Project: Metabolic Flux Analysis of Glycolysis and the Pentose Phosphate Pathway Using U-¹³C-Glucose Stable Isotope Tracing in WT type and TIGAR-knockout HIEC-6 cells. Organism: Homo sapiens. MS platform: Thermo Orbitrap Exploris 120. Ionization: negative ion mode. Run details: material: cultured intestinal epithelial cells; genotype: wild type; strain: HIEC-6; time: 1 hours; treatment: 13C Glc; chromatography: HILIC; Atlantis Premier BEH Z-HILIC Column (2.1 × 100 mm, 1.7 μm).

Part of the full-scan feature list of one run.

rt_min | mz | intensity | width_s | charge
3.98 | 154.947 | 2.3e5 | 1 | -
3.98 | 83.025 | 2.1e5 | 1 | -
3.98 | 82.954 | 2.1e5 | 1 | -
3.98 | 483.101 | 1.2e6 | 1 | -
3.98 | 130.051 | 2.3e5 | 1 | -
3.98 | 116.072 | 1.9e5 | 3 | -
3.99 | 649.009 | 1.4e6 | 1 | -
3.99 | 565.103 | 1.2e6 | 1 | -
3.99 | 731.012 | 1.1e6 | 2 | -
3.99 | 567.006 | 1.1e6 | 2 | -
3.99 | 647.107 | 8.6e5 | 1 | -
3.99 | 729.110 | 6.6e5 | 1 | -
3.99 | 427.019 | 6.2e5 | 1 | -
3.99 | 401.097 | 5.9e5 | 1 | -
3.99 | 316.979 | 5.6e5 | 1 | -
3.99 | 485.003 | 4.8e5 | 1 | -
3.99 | 403.000 | 3.3e5 | 1 | -
3.99 | 574.993 | 1.2e6 | 1 | -
3.99 | 645.989 | 7.3e5 | 2 | -
3.99 | 644.991 | 6.9e5 | 1 | -
3.99 | 562.988 | 6.4e5 | 2 | -
3.99 | 446.982 | 1.3e6 | 4 | -
3.99 | 398.982 | 9.4e5 | 2 | -
3.99 | 447.035 | 7.6e5 | 1 | -
3.99 | 822.005 | 5.5e5 | 1 | -
4.00 | 619.019 | 1.1e6 | 7 | -
4.00 | 127.001 | 9.5e5 | 6 | -
4.00 | 373.010 | 1.3e6 | 8 | -
4.00 | 76.256 | 8.0e5 | 2 | -
4.00 | 856.997 | 6.7e5 | 2 | -
4.00 | 1031.026 | 6.6e5 | 2 | -
4.00 | 1019.005 | 6.0e5 | 2 | -
4.01 | 201.058 | 7.4e5 | 2 | -
4.01 | 96.757 | 7.3e5 | 2 | -
4.01 | 137.759 | 7.3e5 | 6 | -
4.01 | 973.028 | 1.8e6 | 1 | -
4.01 | 537.017 | 1.6e6 | 4 | -
4.01 | 1043.551 | 1.6e6 | 1 | -
4.01 | 990.026 | 7.0e5 | 4 | -
4.02 | 606.844 | 1.0e6 | 5 | -
4.02 | 774.994 | 7.5e5 | 6 | -
4.02 | 97.784 | 5.1e5 | 12 | -
4.03 | 291.007 | 1.1e6 | 9 | -
4.03 | 124.002 | 1.1e6 | 3 | -
4.03 | 200.973 | 8.3e5 | 3 | -
4.04 | 106.784 | 1.6e6 | 11 | -
4.04 | 455.013 | 9.5e5 | 8 | -
4.04 | 783.026 | 6.3e5 | 2 | -
4.04 | 178.761 | 5.2e5 | 9 | -
4.04 | 701.023 | 1.4e6 | 4 | -
4.04 | 1045.055 | 6.7e5 | 2 | -
4.04 | 937.003 | 1.1e6 | 5 | -
4.04 | 882.052 | 1.0e6 | 7 | -
4.04 | 117.258 | 6.1e5 | 6 | -
4.05 | 800.049 | 1.7e6 | 8 | -
4.05 | 1003.553 | 8.5e5 | 4 | -
4.05 | 1014.530 | 1.0e6 | 2 | -
4.06 | 862.034 | 1.2e6 | 2 | -
4.06 | 252.047 | 1.7e6 | 2 | -
4.06 | 390.034 | 1.1e6 | 4 | -
4.06 | 288.014 | 9.7e5 | 2 | -
4.06 | 126.003 | 7.1e5 | 1 | -
4.07 | 714.997 | 1.4e6 | 9 | -
4.07 | 388.021 | 6.2e5 | 6 | -
4.07 | 158.260 | 6.2e5 | 14 | -
4.08 | 908.071 | 1.4e6 | 3 | -
4.08 | 932.027 | 1.1e6 | 4 | -
4.08 | 76.256 | 7.0e5 | 2 | -
4.08 | 410.987 | 6.9e5 | 4 | -
4.08 | 472.037 | 1.3e6 | 8 | -
4.09 | 88.672 | 8.8e5 | 11 | -
4.09 | 606.837 | 8.5e5 | 4 | -
4.09 | 1003.552 | 5.6e5 | 2 | -
4.09 | 527.991 | 5.1e5 | 3 | -
4.10 | 398.982 | 6.7e5 | 2 | -
4.10 | 308.031 | 9.2e5 | 7 | -
4.11 | 99.006 | 4.0e5 | 2 | -
4.11 | 117.258 | 6.3e5 | 5 | -
4.12 | 891.025 | 8.8e5 | 4 | -
4.12 | 119.054 | 7.7e5 | 3 | -
4.12 | 482.986 | 6.3e5 | 4 | -
4.12 | 1014.029 | 1.4e6 | 8 | -
4.12 | 944.005 | 6.4e5 | 2 | -
4.13 | 282.057 | 1.5e6 | 4 | -
4.13 | 141.012 | 1.0e6 | 2 | -
4.13 | 606.853 | 6.2e5 | 5 | -
4.13 | 740.003 | 7.8e5 | 13 | -
4.13 | 305.039 | 7.7e5 | 8 | -
4.13 | 480.001 | 7.1e5 | 1 | -
4.14 | 74.025 | 1.2e6 | 5 | -
4.14 | 305.011 | 1.7e6 | 4 | -
4.14 | 259.091 | 9.5e5 | 3 | -
4.14 | 856.078 | 9.3e5 | 5 | -
4.14 | 938.081 | 5.7e5 | 3 | -
4.15 | 932.027 | 1.7e6 | 3 | -
4.15 | 830.758 | 3.9e5 | 2 | -
4.15 | 920.548 | 1.4e6 | 3 | -
4.15 | 973.529 | 9.8e5 | 9 | -
4.15 | 455.014 | 7.2e5 | 3 | -
4.16 | 470.021 | 5.7e5 | 4 | -
